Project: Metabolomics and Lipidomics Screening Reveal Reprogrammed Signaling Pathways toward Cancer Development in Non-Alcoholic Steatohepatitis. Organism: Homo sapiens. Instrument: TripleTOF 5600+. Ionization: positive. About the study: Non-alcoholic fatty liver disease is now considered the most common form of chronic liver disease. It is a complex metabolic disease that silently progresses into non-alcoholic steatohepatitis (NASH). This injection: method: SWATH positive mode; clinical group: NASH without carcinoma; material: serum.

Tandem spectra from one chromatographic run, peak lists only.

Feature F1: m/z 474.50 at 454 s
73.0452 (2), 112.8956 (2), 147.0641 (6), 207.0303 (7), 221.0817 (9), 281.0490 (4), 282.0496 (3), 295.1041 (8), 324.9779 (3), 341.0180 (22), 342.0154 (7), 343.0155 (4), 369.1228 (7), 370.1216 (3), 429.0817 (15), 430.0864 (5), 431.0874 (6), 443.1521 (2), 445.1163 (20), 445.2582 (3), 446.1198 (10), 447.1179 (7), 451.1924 (3), 453.2074 (100), 454.2100 (29), 455.2243 (25), 456.2434 (2), 458.2201 (3), 459.1711 (7), 460.1910 (3), 462.1355 (4), 463.1386 (3), 467.2154 (3), 468.1897 (3), 469.1979 (8), 472.2710 (8)

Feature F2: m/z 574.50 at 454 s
112.8977 (22), 114.8922 (40), 133.0905 (24), 207.0251 (36), 208.0170 (27), 214.8410 (24), 222.0862 (25), 223.0823 (31), 247.1338 (20), 255.9691 (51), 295.1039 (21), 296.0983 (54), 301.1436 (29), 304.7470 (29), 306.7472 (29), 370.1239 (69), 441.0390 (35), 471.2353 (27), 476.3038 (36), 528.2844 (29), 535.1913 (48), 551.2133 (59), 551.3214 (39), 553.2503 (54), 554.2180 (29), 554.2845 (29), 554.7168 (29), 558.0979 (39), 560.3187 (30), 561.3153 (100), 562.2894 (40), 563.2460 (79), 564.3272 (20), 567.2698 (89), 568.1716 (75), 569.2194 (60)

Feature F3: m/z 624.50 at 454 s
112.8959 (8), 114.8946 (5), 207.0269 (7), 221.0856 (24), 247.1311 (5), 266.9950 (12), 271.0669 (11), 281.0555 (20), 282.0471 (7), 295.1061 (8), 311.1531 (5), 355.0718 (79), 356.0702 (46), 357.0709 (24), 400.9853 (12), 415.0537 (6), 447.0877 (21), 495.2520 (8), 558.7587 (8), 603.3045 (9), 605.3339 (10), 608.3115 (7), 610.0286 (9), 610.1829 (100), 610.3461 (7), 611.0173 (8), 611.1855 (57), 612.1834 (46), 613.2111 (14), 613.2570 (5), 614.1815 (15), 615.6837 (6), 617.6624 (9), 619.3191 (6), 622.3442 (6)

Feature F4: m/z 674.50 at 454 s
112.8977 (30), 147.0700 (22), 221.0806 (78), 255.9746 (32), 282.0494 (26), 341.0220 (52), 342.0146 (34), 343.0251 (32), 355.0520 (43), 369.1207 (22), 387.8733 (22), 429.0911 (100), 430.0963 (35), 431.0906 (80), 432.1044 (23), 450.8983 (24), 544.8032 (20), 545.2780 (20), 607.2844 (28), 620.2045 (21), 651.2893 (22), 651.9293 (22), 652.0912 (29), 652.3339 (62), 658.3340 (22), 659.3643 (43), 661.0790 (25), 661.6866 (22), 663.0930 (36), 665.3568 (29), 672.2923 (22)

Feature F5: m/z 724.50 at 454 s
112.8956 (35), 594.7001 (46), 700.3564 (46), 701.3375 (33), 702.9562 (33), 704.3245 (66), 705.0996 (33), 708.2781 (38), 709.0333 (100), 710.7169 (50), 714.1357 (33), 714.3621 (33), 714.6943 (33), 715.3590 (46), 716.4244 (33), 716.8252 (34), 717.3076 (59), 718.3729 (51), 720.1791 (34), 720.3500 (51), 720.6870 (72), 721.3999 (42), 722.3842 (34)

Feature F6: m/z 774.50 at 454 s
605.1218 (28), 612.5473 (32), 617.2417 (48), 752.3497 (44), 755.3819 (40), 755.7123 (27), 756.0351 (58), 756.6167 (31), 758.2050 (31), 758.2505 (33), 758.3657 (38), 759.2312 (100), 760.2115 (34), 760.3660 (34), 760.8801 (40), 762.0764 (36), 762.2441 (36), 762.4009 (54), 762.6506 (47), 764.4230 (31), 764.5228 (34), 766.3599 (76), 766.6249 (31), 767.3954 (31), 768.3581 (31), 769.6074 (40)

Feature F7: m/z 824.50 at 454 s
571.3162 (32), 750.6967 (49), 801.5319 (38), 801.9987 (51), 802.4158 (57), 803.0378 (38), 805.3296 (45), 807.0709 (38), 807.4280 (57), 809.9418 (38), 810.3497 (57), 810.8827 (57), 812.5967 (57), 813.3806 (74), 814.7738 (45), 814.9160 (71), 815.1666 (100), 815.4131 (51), 815.6578 (64), 816.2677 (39), 816.3701 (89), 818.9241 (51), 820.4114 (48), 820.6616 (51), 821.4234 (61), 822.7649 (65)

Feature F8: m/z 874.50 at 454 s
112.8974 (51), 114.8944 (32), 815.3324 (36), 850.4221 (40), 851.4716 (47), 852.1158 (81), 852.4385 (87), 853.3475 (37), 853.9871 (47), 854.4758 (41), 855.4250 (100), 855.7460 (62), 855.9853 (44), 856.4105 (50), 856.8691 (81), 857.5467 (66), 859.4515 (44), 860.3231 (50), 860.4123 (63), 862.2726 (88), 863.4282 (94), 863.6838 (50), 863.9323 (38), 864.6261 (44), 865.9097 (62), 866.4691 (94), 868.3990 (72), 869.0067 (54), 869.9545 (50), 870.4661 (31), 871.8082 (63)

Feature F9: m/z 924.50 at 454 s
112.8957 (61), 114.8939 (61), 899.4228 (40), 901.4738 (63), 901.9530 (60), 902.4620 (32), 903.4701 (64), 904.4684 (36), 905.4851 (32), 906.0065 (36), 906.4563 (48), 907.3913 (80), 908.4792 (32), 909.9385 (36), 910.4724 (40), 912.4609 (64), 913.0992 (100), 913.6967 (40), 914.4813 (80), 915.0019 (68), 915.1572 (40), 915.4562 (56), 916.0332 (72), 916.9352 (56), 917.6880 (32), 918.4954 (36), 920.0596 (32), 920.4623 (40), 921.3622 (60), 921.9868 (48), 922.2970 (32), 922.4857 (60)

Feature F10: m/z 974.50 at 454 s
910.2764 (62), 952.4624 (96), 954.1395 (42), 954.4053 (85), 955.1485 (43), 956.4413 (56), 957.8351 (85), 959.1399 (85), 959.4957 (46), 963.7204 (43), 963.9374 (71), 965.4589 (43), 966.1148 (57), 966.4716 (100), 967.8040 (57), 969.7879 (50), 970.0063 (50), 970.2438 (64), 970.8318 (43), 971.1591 (54), 971.4955 (50), 972.4666 (57), 972.7792 (50)

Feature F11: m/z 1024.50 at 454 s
1001.0387 (44), 1002.5284 (42), 1002.8219 (52), 1005.8779 (54), 1006.4901 (50), 1006.9184 (62), 1008.4785 (35), 1008.8821 (37), 1010.4388 (55), 1011.1711 (42), 1011.4980 (50), 1012.5059 (53), 1012.6895 (50), 1014.1730 (59), 1014.7185 (60), 1015.0907 (35), 1017.7729 (37), 1017.9272 (35), 1018.5172 (40), 1018.7335 (30), 1018.9164 (52), 1019.5139 (100), 1019.9341 (45), 1021.1429 (68), 1022.2573 (38), 1022.4951 (85), 1022.7210 (48), 1022.9299 (63)

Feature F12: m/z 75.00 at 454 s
51.0213 (2), 53.0023 (15), 53.0395 (3), 55.0549 (4), 58.0653 (2), 59.0503 (100), 60.0483 (10), 60.0823 (4), 60.9800 (1), 61.0366 (15), 65.0397 (1), 69.0437 (29), 70.0670 (2), 72.0805 (4), 73.0640 (2)

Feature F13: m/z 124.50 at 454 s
51.0234 (5), 56.0507 (5), 58.0656 (73), 59.0489 (15), 59.0734 (30), 60.0485 (4), 65.0393 (8), 68.0515 (3), 68.9854 (3), 70.0662 (10), 72.0816 (13), 73.0644 (13), 74.0627 (3), 77.0390 (14), 78.0369 (4), 79.0531 (6), 84.0429 (3), 84.0795 (3), 84.9600 (3), 86.0982 (6), 90.0577 (6), 91.0555 (5), 93.0487 (3), 103.0551 (4), 104.1079 (9), 105.0328 (3), 105.0713 (3), 107.0822 (3), 111.0812 (3), 112.0544 (3), 114.0891 (6), 116.0715 (4), 118.0873 (100), 119.0917 (7), 121.0327 (4), 122.0851 (8)

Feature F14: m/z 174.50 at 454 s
59.0495 (12), 70.0647 (10), 73.0650 (12), 77.0388 (35), 84.0826 (14), 84.9600 (7), 85.0288 (7), 105.0349 (100), 105.0709 (12), 106.0388 (10), 107.0500 (12), 110.0712 (7), 111.0812 (9), 113.0582 (8), 115.0524 (8), 116.0676 (8), 118.0856 (14), 120.0790 (9), 121.0282 (8), 128.0573 (9), 130.0875 (18), 133.0652 (14), 135.0436 (20), 143.1163 (12), 144.0784 (9), 149.0239 (37), 156.0435 (6), 156.0934 (9), 157.0971 (16), 158.0998 (14), 160.0800 (9), 162.1123 (30), 163.0410 (13), 170.0986 (9), 171.1127 (12), 172.1043 (9)

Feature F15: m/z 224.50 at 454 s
77.0388 (17), 91.0533 (22), 93.0681 (37), 111.1152 (14), 118.0606 (14), 121.0263 (17), 121.0634 (18), 129.0680 (15), 142.0689 (15), 145.1001 (16), 146.0593 (17), 147.0719 (19), 149.0229 (100), 159.0634 (38), 160.0754 (31), 165.0511 (50), 173.0832 (18), 175.0806 (14), 177.0538 (16), 178.1265 (20), 188.0731 (19), 191.0836 (17), 202.0469 (19), 203.0501 (49), 205.1550 (48), 206.1591 (15), 207.1861 (21), 208.1376 (26), 209.1646 (25), 213.0806 (19), 214.0913 (19), 217.1088 (14), 217.1913 (18), 219.1715 (25), 220.1771 (44), 222.1098 (15)

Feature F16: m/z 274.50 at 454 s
57.0702 (2), 86.0976 (2), 89.0609 (1), 104.1079 (9), 121.0294 (3), 125.0001 (4), 130.0476 (1), 133.0888 (1), 148.0709 (2), 149.0248 (100), 150.0283 (10), 151.0273 (2), 161.1010 (3), 166.0625 (2), 175.1112 (2), 184.0741 (3), 201.0490 (3), 203.1145 (2), 205.0890 (9), 207.1019 (2), 207.1446 (2), 221.0206 (5), 221.1204 (1), 235.1686 (1), 237.0016 (3), 251.0988 (2), 251.1880 (2), 252.1646 (2), 255.1808 (3), 257.2173 (2), 258.1113 (12), 259.1213 (2), 259.2094 (3), 261.1955 (2), 267.1798 (4), 270.2791 (3)

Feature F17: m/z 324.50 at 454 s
103.0406 (21), 111.1161 (18), 112.8954 (36), 128.0814 (21), 133.0860 (26), 169.0492 (21), 174.9864 (34), 188.0731 (29), 197.9296 (33), 212.1649 (45), 215.0250 (18), 231.1078 (28), 239.1494 (25), 269.1431 (20), 279.1788 (20), 283.1758 (20), 284.2113 (21), 287.1456 (24), 292.1200 (26), 293.8788 (24), 297.2010 (17), 301.1347 (85), 302.1434 (35), 303.1426 (100), 305.1500 (79), 306.1506 (53), 310.1846 (18), 311.1370 (52), 313.1364 (18), 313.1613 (18), 315.1312 (18), 316.2184 (18), 317.1165 (42), 319.1181 (22), 321.1335 (51), 322.2572 (18)

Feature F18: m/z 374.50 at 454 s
89.0624 (16), 112.8966 (26), 129.0571 (20), 133.0847 (30), 135.1051 (13), 149.0217 (73), 150.0266 (17), 167.0336 (15), 173.1512 (13), 177.1116 (23), 178.1083 (13), 183.0604 (28), 184.0888 (15), 199.9235 (38), 203.0564 (49), 213.0622 (14), 267.0002 (48), 268.0038 (12), 281.0487 (20), 323.8996 (12), 341.1959 (20), 355.0701 (62), 355.1799 (27), 356.0752 (26), 357.0752 (26), 361.1330 (18), 363.1590 (32), 365.1517 (41), 365.1913 (14), 367.1424 (23), 369.1204 (18), 370.2096 (14), 371.1120 (48), 371.2287 (100), 372.1088 (14), 372.2259 (19)

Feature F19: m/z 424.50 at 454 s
89.0583 (29), 103.0362 (4), 112.8922 (8), 133.0844 (40), 149.0212 (5), 173.1303 (3), 177.1111 (19), 185.1136 (4), 207.0306 (6), 209.1531 (4), 213.1220 (3), 221.0799 (4), 221.1395 (8), 223.0702 (6), 224.0281 (4), 240.0000 (4), 251.1460 (5), 255.0640 (39), 256.0651 (10), 281.0469 (3), 295.0992 (10), 309.1776 (4), 369.1210 (3), 371.2179 (3), 385.2063 (7), 399.1832 (9), 402.2330 (4), 407.1914 (7), 409.1826 (26), 411.1925 (5), 415.2534 (100), 416.2519 (28), 417.2068 (5), 417.2556 (5), 418.2774 (5), 421.1674 (12)

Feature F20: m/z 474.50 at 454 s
73.0485 (2), 147.0656 (5), 149.0404 (2), 207.0326 (5), 221.0819 (4), 223.0777 (2), 281.0469 (3), 295.1045 (4), 297.0969 (2), 341.0166 (12), 342.0175 (4), 343.0047 (2), 359.0255 (2), 369.1150 (3), 370.1185 (2), 429.0912 (8), 430.0974 (3), 431.0913 (4), 445.1223 (10), 446.1167 (6), 447.1149 (4), 451.2177 (2), 452.2198 (2), 453.0633 (2), 453.2086 (100), 454.2108 (25), 455.2141 (18), 456.2297 (4), 459.1783 (2), 461.1556 (2), 461.3150 (2), 462.1488 (4), 464.1554 (2), 467.1925 (3), 469.0571 (2), 472.2676 (4)

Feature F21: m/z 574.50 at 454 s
112.8959 (68), 114.8950 (49), 147.0656 (34), 221.0870 (28), 223.0821 (63), 233.0893 (83), 237.1191 (29), 239.9980 (33), 249.1602 (30), 255.9895 (49), 272.8031 (31), 282.0682 (24), 285.0990 (32), 296.0627 (41), 302.7414 (49), 304.7577 (25), 313.9442 (25), 318.7263 (25), 320.7198 (25), 322.7126 (34), 355.0852 (71), 493.1827 (31), 550.2253 (44), 551.2374 (72), 551.3422 (33), 552.2312 (89), 553.2346 (61), 555.2054 (100), 555.2886 (33), 563.3207 (56), 567.1886 (45), 567.2842 (34), 569.2252 (34), 571.1608 (34), 571.2421 (34)

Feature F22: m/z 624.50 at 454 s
129.0950 (5), 221.0894 (25), 223.0804 (5), 255.9873 (5), 267.0031 (12), 271.0622 (11), 281.0503 (9), 355.0698 (65), 356.0728 (21), 357.0752 (16), 358.0730 (10), 369.1237 (9), 400.9872 (6), 403.9960 (6), 415.0351 (5), 438.2171 (5), 447.0922 (16), 448.0867 (6), 469.0712 (5), 483.0986 (5), 578.1515 (7), 601.2194 (6), 601.3013 (12), 605.3227 (5), 607.2978 (7), 609.2127 (7), 609.8619 (5), 610.0194 (7), 610.1812 (100), 611.1837 (53), 612.1804 (69), 613.1786 (19), 613.8162 (5), 614.1682 (6), 615.2935 (8), 622.3523 (12)

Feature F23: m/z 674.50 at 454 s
221.0810 (28), 255.9741 (22), 281.0538 (40), 296.1064 (22), 341.0223 (75), 343.0099 (24), 355.0717 (51), 429.0903 (100), 430.0858 (30), 534.8218 (22), 543.2612 (22), 647.2889 (28), 650.8364 (30), 654.2634 (65), 655.3873 (20), 655.7055 (32), 656.3540 (37), 656.8569 (24), 657.1709 (20), 657.2809 (26), 659.2687 (20), 659.3455 (29), 659.8599 (20), 660.1151 (24), 660.2963 (35), 660.3387 (24), 660.7235 (31), 661.0756 (24), 665.3570 (43), 667.3412 (20), 667.8433 (68), 668.3398 (37)

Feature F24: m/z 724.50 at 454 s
112.8970 (48), 201.0937 (32), 360.6716 (64), 545.2036 (35), 607.0334 (37), 620.2849 (37), 700.8567 (30), 702.3080 (55), 706.3499 (40), 709.0494 (50), 710.7071 (40), 713.3051 (40), 715.6265 (30), 715.6709 (100), 717.7096 (40), 718.2961 (30), 720.8115 (30), 722.3592 (60)

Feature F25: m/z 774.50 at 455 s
112.8948 (44), 177.0523 (33), 281.0525 (56), 751.2571 (71), 752.4149 (92), 754.3968 (56), 756.8646 (35), 757.3776 (35), 758.0423 (42), 758.2248 (100), 758.3777 (86), 759.0533 (50), 759.2025 (85), 760.1950 (39), 760.2532 (53), 760.6457 (35), 761.2120 (39), 761.8848 (50), 763.0195 (43), 763.2280 (50), 764.3503 (64), 765.1001 (50), 765.7619 (46), 767.7039 (57), 767.8721 (57), 769.4069 (36), 769.6434 (65), 770.1239 (36), 771.3592 (57), 772.4131 (36)

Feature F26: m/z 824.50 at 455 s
112.8959 (23), 672.4638 (29), 801.7551 (29), 802.2051 (41), 802.3884 (25), 802.6161 (35), 802.8271 (58), 803.3713 (25), 805.2618 (31), 807.3997 (25), 807.8085 (33), 809.4089 (46), 809.5394 (37), 809.8930 (25), 810.5402 (33), 811.3727 (29), 812.4068 (25), 814.1266 (25), 814.6665 (25), 814.9099 (61), 815.1679 (100), 815.4089 (38), 815.7820 (33), 816.4289 (42), 817.0383 (33), 817.3209 (38), 820.3878 (33)

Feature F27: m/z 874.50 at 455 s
720.3873 (91), 812.4350 (54), 850.9269 (66), 851.4579 (55), 854.4633 (92), 855.4075 (77), 855.9534 (59), 856.4229 (73), 857.0985 (66), 857.5200 (85), 858.4894 (92), 858.6609 (80), 858.9375 (55), 859.1152 (77), 860.3217 (66), 860.9005 (74), 861.7631 (95), 862.3896 (63), 862.8947 (59), 863.9362 (88), 864.4385 (81), 864.8662 (66), 865.4644 (59), 866.4379 (74), 869.9414 (100), 871.6240 (66), 872.1328 (56), 872.7486 (63)

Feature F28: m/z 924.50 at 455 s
720.3604 (31), 900.7736 (35), 901.1042 (35), 902.6292 (35), 902.7158 (35), 903.3524 (35), 905.5134 (95), 906.2866 (83), 906.5895 (44), 906.8702 (35), 907.2762 (100), 907.8741 (35), 908.2707 (79), 912.9661 (26), 913.0515 (26), 913.4099 (26), 913.4902 (26), 914.1057 (44), 914.4501 (39), 914.5115 (48), 915.0206 (79), 915.5117 (39), 918.8120 (65), 919.4335 (65), 920.3586 (35), 920.9414 (35), 922.0218 (39), 922.0989 (44), 922.4774 (53)

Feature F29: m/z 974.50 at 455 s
112.8951 (30), 890.3730 (56), 936.4861 (36), 952.4699 (87), 952.6926 (73), 953.5335 (44), 954.7162 (36), 955.4255 (55), 956.0955 (36), 956.6807 (51), 957.4890 (44), 958.7742 (58), 959.1779 (88), 960.0033 (37), 960.3110 (44), 964.4291 (44), 964.4866 (37), 964.8224 (37), 965.1683 (44), 965.5068 (55), 966.4725 (44), 967.9394 (37), 968.7958 (44), 968.9628 (100), 970.1726 (56), 972.4084 (44), 972.4675 (66), 972.7607 (37)

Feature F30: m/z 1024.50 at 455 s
1001.1674 (42), 1001.9048 (52), 1002.1015 (47), 1002.4833 (89), 1002.7543 (52), 1002.9889 (66), 1003.5236 (79), 1005.4852 (42), 1006.1223 (52), 1006.5114 (89), 1006.7097 (61), 1007.3314 (55), 1007.4965 (55), 1007.6974 (52), 1009.7427 (79), 1010.4967 (42), 1011.1676 (47), 1013.7598 (100), 1014.7370 (71), 1014.9265 (98), 1015.1175 (95), 1015.5257 (42), 1015.7411 (79), 1016.0394 (52), 1016.6714 (48), 1018.5292 (56), 1021.5043 (66), 1022.2070 (56), 1022.2983 (58), 1022.4861 (74), 1022.7325 (53), 1022.9583 (66)
